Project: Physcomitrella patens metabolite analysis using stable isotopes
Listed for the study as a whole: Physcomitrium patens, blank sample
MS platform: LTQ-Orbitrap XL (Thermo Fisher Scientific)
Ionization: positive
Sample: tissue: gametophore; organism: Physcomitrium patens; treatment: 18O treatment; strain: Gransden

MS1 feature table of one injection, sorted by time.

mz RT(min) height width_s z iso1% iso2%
373.309 17.29 3.7e5 11 1 21 -
187.136 17.29 3.6e5 11 2 27 -
935.336 17.29 3.2e5 8 1 56 -
783.475 17.29 2.9e5 9 1 45 -
373.282 17.29 2.5e5 14 - - -
880.355 17.29 2.2e5 8 1 34 55
522.091 17.29 1.9e5 6 - - -
220.118 17.29 1.8e5 8 - - -
187.134 17.29 1.7e5 8 - - -
878.351 17.29 1.7e5 8 1 39 -
187.183 17.29 1.7e5 6 - - -
187.178 17.29 1.5e5 14 2 28 -
374.307 17.29 1.4e5 9 - - -
187.121 17.29 1.3e5 14 - - -
952.362 17.29 1.3e5 9 - - -
430.217 17.31 2.5e5 12 - - -
428.213 17.31 2.2e5 11 - - -
397.184 17.31 1.5e5 11 - - -
215.156 17.31 1.2e5 8 - - -
415.195 17.34 8.0e5 12 1 17 8
395.180 17.34 4.6e5 14 1 22 -
393.176 17.34 4.0e5 11 1 22 -
223.660 17.34 1.9e5 6 2 25 -
188.070 17.37 8.0e5 8 - - -
313.103 17.37 1.8e5 18 - - -
180.646 17.39 4.6e5 8 - - -
359.281 17.42 7.0e5 8 1 25 -
309.181 17.42 3.5e5 11 1 17 -
579.159 17.42 2.3e5 8 1 35 43
728.309 17.42 1.8e5 12 - - -
332.182 17.42 1.2e5 8 - - -
189.074 17.44 8.4e5 5 1 11 -
673.328 17.44 6.9e5 9 1 23 38
619.285 17.44 5.3e5 11 1 25 18
671.324 17.44 5.3e5 8 1 27 -
575.151 17.44 4.4e5 11 1 25 51
261.140 17.44 3.3e5 7 - - -
237.123 17.44 1.7e5 11 - - -
198.336 17.44 1.3e5 9 - - -
672.261 17.47 5.4e5 12 1 24 -
187.140 17.47 3.5e5 9 - - -
132.102 17.47 2.6e5 15 - - -
662.219 17.47 1.7e5 10 - - -
187.130 17.47 1.7e5 9 - - -
187.172 17.47 1.6e5 9 - - -
641.277 17.47 1.4e5 9 - - -
567.276 17.47 1.2e5 9 - - -
187.186 17.47 1.2e5 9 - - -
188.612 17.47 1.2e5 12 - - -
187.158 17.49 7.7e5 7 2 19 -
206.094 17.49 7.3e5 9 1 9 -
289.197 17.49 6.8e5 7 2 35 -
187.159 17.49 6.3e5 6 2 23 -
511.229 17.49 5.5e5 10 1 34 30
465.235 17.49 5.3e5 7 1 21 -
187.143 17.49 4.1e5 10 - - -
187.165 17.49 2.7e5 9 - - -
314.213 17.49 2.6e5 7 1 23 -
262.142 17.49 2.1e5 9 - - -
198.339 17.49 2.0e5 10 - - -
633.434 17.49 1.9e5 6 1 47 -
159.092 17.49 1.6e5 9 - - -
188.628 17.49 1.5e5 12 - - -
188.616 17.49 1.5e5 10 - - -
573.241 17.49 1.4e5 9 - - -
188.641 17.49 1.4e5 12 - - -
174.091 17.49 1.4e5 9 - - -
187.182 17.49 1.4e5 10 - - -
315.226 17.49 1.4e5 7 - - -
187.179 17.49 1.3e5 10 - - -
132.081 17.49 1.2e5 9 - - -
188.608 17.49 1.2e5 10 - - -
286.228 17.49 1.2e5 10 - - -
517.193 17.52 3.7e5 10 1 23 43
146.060 17.52 3.3e5 10 - - -
187.139 17.52 3.1e5 6 - - -
187.163 17.52 2.7e5 10 - - -
611.266 17.52 2.3e5 10 1 30 45
362.213 17.52 1.8e5 9 - - -
187.188 17.52 1.6e5 10 - - -
187.115 17.52 1.4e5 7 - - -
578.236 17.52 1.3e5 12 - - -
144.081 17.52 1.2e5 10 - - -
585.229 17.54 5.1e5 10 1 28 15
205.110 17.54 2.3e5 9 - - -
681.323 17.54 1.6e5 7 1 35 39
199.649 17.57 8.1e5 7 - - -
735.225 17.57 2.7e5 7 1 36 85
739.233 17.57 1.4e5 7 1 35 -
583.214 17.57 1.4e5 14 - - -
171.065 17.57 1.2e5 12 - - -
557.234 17.59 1.7e5 11 - - -
215.156 17.59 1.5e5 9 - - -
295.129 17.61 2.1e5 9 1 19 -
371.641 17.64 3.6e5 10 2 32 -
372.644 17.67 6.0e5 10 2 38 -
373.646 17.67 4.6e5 10 2 33 -
374.648 17.67 3.6e5 11 2 42 -
558.277 17.67 2.6e5 8 1 22 -
428.302 17.67 1.8e5 8 1 25 -
375.650 17.67 1.5e5 11 2 36 -
398.292 17.70 4.8e5 10 1 20 -
135.102 17.72 7.9e5 11 1 7 -
231.170 17.72 6.3e5 9 1 11 -
178.134 17.72 2.0e5 12 1 12 -
248.113 17.75 1.9e5 12 1 10 -
348.111 17.79 3.0e5 11 1 17 6
387.649 17.79 1.9e5 11 2 44 -
388.651 17.79 1.5e5 13 2 44 -
476.122 17.82 2.8e5 17 - - -
386.647 17.82 1.4e5 11 2 50 -
390.140 17.82 1.3e5 20 - - -
311.474 17.85 1.7e5 10 - - -
171.149 17.85 1.4e5 81 - - -
466.707 17.85 1.2e5 10 2 61 -
223.660 17.88 3.6e5 12 2 23 -
224.662 17.88 1.9e5 12 2 25 -
457.112 17.91 1.8e5 12 1 22 -
300.174 17.94 1.2e5 8 - - -
149.048 18.01 5.7e5 16 - - -
466.169 18.01 5.6e5 16 1 18 -
283.081 18.01 5.3e5 16 1 15 -
392.218 18.01 4.0e5 18 1 19 -
285.086 18.01 3.1e5 14 1 16 -
287.090 18.01 1.9e5 14 1 12 -
165.055 18.01 1.2e5 14 - - -
265.112 18.05 6.1e5 10 1 15 -
395.097 18.05 2.4e5 18 - - -
394.222 18.05 2.0e5 18 1 29 29
397.102 18.05 1.4e5 18 1 21 -
535.143 18.05 1.3e5 32 1 32 14
516.198 18.08 3.1e5 10 1 27 12
517.133 18.08 3.0e5 16 1 24 12
531.135 18.08 3.0e5 30 1 25 82
581.304 18.08 1.7e5 10 1 28 50
433.098 18.08 1.3e5 16 1 22 -
249.061 18.08 1.3e5 25 - - -
215.657 18.08 1.3e5 10 - - -
363.129 18.08 1.2e5 31 - - -
548.161 18.12 6.0e5 16 1 22 77
151.039 18.12 2.9e5 14 1 8 -
396.863 18.12 2.2e5 10 3 60 -
214.655 18.12 2.1e5 10 - - -
311.474 18.12 2.0e5 8 3 33 -
348.129 18.12 1.7e5 14 1 18 22
466.707 18.12 1.3e5 8 2 39 -
455.112 18.12 1.2e5 10 - - -
552.170 18.15 2.7e5 16 1 24 13
557.293 18.15 2.0e5 10 - - -
495.113 18.15 1.4e5 14 1 23 82
362.145 18.15 1.2e5 10 - - -
539.282 18.15 1.2e5 10 - - -
378.644 18.15 1.2e5 10 2 30 -
387.092 18.18 3.6e5 16 1 17 -
231.050 18.18 1.8e5 18 - - -
367.160 18.22 4.2e5 13 1 16 -
349.149 18.22 3.8e5 11 1 18 -
369.164 18.22 2.8e5 13 1 17 20
351.154 18.22 2.4e5 11 1 15 22
384.187 18.22 1.8e5 13 1 21 -
386.191 18.22 1.2e5 9 - - -
360.129 18.25 8.1e5 11 1 15 30
299.076 18.25 7.1e5 27 1 15 -
181.050 18.25 3.3e5 14 1 9 26
343.102 18.25 1.5e5 11 1 18 22
398.166 18.25 1.2e5 33 1 21 -
301.080 18.28 7.2e5 31 1 15 -
165.043 18.28 5.7e5 27 1 8 -
303.085 18.28 5.3e5 27 1 12 -
167.047 18.28 3.7e5 27 1 10 -
265.155 18.28 3.0e5 9 1 15 -
305.089 18.28 2.1e5 33 1 20 11
637.224 18.31 2.3e5 8 1 32 31
376.223 18.31 1.2e5 12 1 26 -
204.144 18.33 3.0e5 8 2 26 -
290.160 18.33 2.1e5 10 1 17 -
567.201 18.33 1.9e5 8 1 24 29
565.196 18.33 1.6e5 8 1 33 -
746.334 18.36 2.5e5 6 1 27 -
772.275 18.36 2.0e5 11 1 36 82
373.646 18.36 1.6e5 9 2 33 -
371.641 18.36 1.3e5 8 - - -
188.141 18.36 1.3e5 8 - - -
276.194 18.36 1.3e5 11 - - -
227.086 18.39 3.2e5 8 2 29 -
742.289 18.39 2.3e5 18 - - -
251.096 18.39 2.2e5 9 - - -
765.365 18.39 1.9e5 6 1 34 60
300.199 18.39 1.8e5 13 2 28 -
770.270 18.39 1.7e5 9 1 37 -
362.207 18.39 1.4e5 11 1 21 -
372.643 18.39 1.4e5 18 2 45 -
259.202 18.39 1.4e5 9 - - -
776.283 18.39 1.2e5 8 1 38 100
707.312 18.41 6.4e5 8 1 34 41
705.308 18.41 4.6e5 8 1 37 -
275.202 18.41 3.2e5 8 - - -
740.285 18.41 2.8e5 18 - - -
471.244 18.41 2.7e5 8 1 19 57
309.191 18.41 2.5e5 8 - - -
